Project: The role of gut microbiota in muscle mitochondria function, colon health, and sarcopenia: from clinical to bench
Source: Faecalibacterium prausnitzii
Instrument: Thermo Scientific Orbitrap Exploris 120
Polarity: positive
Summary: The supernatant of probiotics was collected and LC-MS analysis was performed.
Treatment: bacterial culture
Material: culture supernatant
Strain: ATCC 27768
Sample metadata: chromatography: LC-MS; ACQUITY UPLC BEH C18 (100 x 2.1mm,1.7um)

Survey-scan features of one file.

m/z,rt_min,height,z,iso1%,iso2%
171.1,2.42,7.2e5,-,-,-
187.1,2.42,6.7e5,-,-,-
697.4,2.42,6.1e5,-,-,-
324.2,2.42,5.1e5,-,-,-
836.5,2.42,4.9e5,-,-,-
273.2,2.42,4.8e5,-,-,-
495.3,2.42,4.4e5,-,-,-
625.7,2.42,4.4e5,-,-,-
653.4,2.42,3.9e5,1,62,-
591.3,2.42,3.5e5,-,-,-
415.2,2.42,3.5e5,-,-,-
476.2,2.42,3.1e5,-,-,-
761.5,2.42,3.1e5,-,-,-
782.5,2.42,3.0e5,-,-,-
631.4,2.42,2.9e5,-,-,-
484.3,2.43,1.8e6,1,25,-
239.1,2.43,1.4e6,-,-,-
536.3,2.43,8.6e5,-,-,-
774.4,2.43,4.6e5,-,-,-
248.1,2.43,4.2e5,-,-,-
569.4,2.43,3.9e5,-,-,-
437.2,2.43,3.5e5,-,-,-
761.0,2.43,3.4e5,-,-,-
655.1,2.43,2.8e5,-,-,-
839.5,2.43,2.7e5,1,66,-
826.5,2.43,2.6e5,1,78,-
701.4,2.44,1.1e6,1,68,22
227.1,2.44,9.0e5,-,-,-
624.2,2.44,6.4e5,1,45,-
316.2,2.44,5.4e5,-,-,-
595.4,2.44,4.3e5,-,-,-
301.2,2.44,4.1e5,-,-,-
864.4,2.44,3.9e5,-,-,-
506.3,2.44,3.8e5,-,-,-
283.2,2.44,2.7e5,-,-,-
528.3,2.46,1.3e6,1,29,-
417.3,2.46,7.9e5,1,25,-
322.2,2.46,6.4e5,-,-,-
130.1,2.46,5.0e5,-,-,-
347.2,2.46,4.6e5,-,-,-
296.2,2.46,3.3e5,-,-,-
670.1,2.46,2.6e5,-,-,-
205.1,2.46,2.2e5,-,-,-
306.1,2.47,2.4e6,1,13,-
548.3,2.47,2.3e6,1,27,-
274.2,2.47,1.9e6,1,13,-
479.2,2.47,1.6e6,-,-,-
639.3,2.47,1.6e6,1,39,-
183.1,2.47,9.0e5,1,18,-
181.1,2.47,8.6e5,-,-,-
311.2,2.47,7.1e5,-,-,-
391.2,2.47,6.2e5,-,-,-
570.3,2.47,5.4e5,1,44,-
374.2,2.47,4.6e5,-,-,-
422.2,2.47,4.4e5,-,-,-
436.3,2.47,3.1e5,-,-,-
483.2,2.48,2.8e6,-,-,-
498.3,2.48,2.6e6,1,34,-
299.2,2.48,2.4e6,-,-,-
679.3,2.48,1.8e6,1,39,12
282.2,2.48,7.2e5,-,-,-
525.3,2.48,7.1e5,-,-,-
740.4,2.48,6.9e5,1,49,-
499.2,2.48,6.8e5,-,-,-
336.2,2.48,6.2e5,-,-,-
395.2,2.48,5.6e5,-,-,-
587.3,2.48,5.5e5,-,-,-
179.1,2.48,5.4e5,-,-,-
625.4,2.48,4.4e5,-,-,-
416.2,2.48,4.4e5,-,-,-
414.3,2.48,4.4e5,-,-,-
577.3,2.48,4.3e5,-,-,-
515.3,2.48,3.2e5,-,-,-
450.2,2.48,2.7e5,-,-,-
251.1,2.49,2.3e6,-,-,-
539.3,2.49,1.3e6,-,-,-
287.2,2.49,1.2e6,-,-,-
542.3,2.49,8.7e5,1,40,-
788.5,2.49,8.3e5,1,38,-
641.4,2.49,5.9e5,-,-,-
574.3,2.49,5.5e5,-,-,-
776.4,2.49,3.4e5,-,-,-
667.4,2.49,2.7e5,-,-,-
830.4,2.49,2.3e5,-,-,-
556.4,2.50,3.0e6,1,34,-
754.4,2.50,2.8e6,1,50,13
269.2,2.50,2.6e6,1,21,-
373.2,2.50,2.5e6,-,-,-
173.1,2.50,1.2e6,-,-,-
366.2,2.50,1.0e6,-,-,-
176.1,2.50,5.9e5,-,-,-
664.3,2.50,4.1e5,-,-,-
568.3,2.50,3.5e5,-,-,-
350.2,2.51,3.3e6,1,17,-
431.2,2.51,3.2e6,1,20,-
116.1,2.51,2.7e6,-,-,-
960.5,2.51,2.0e6,1,53,16
334.1,2.51,1.6e6,-,-,-
303.2,2.51,1.5e6,-,-,-
845.5,2.51,1.4e6,1,36,-
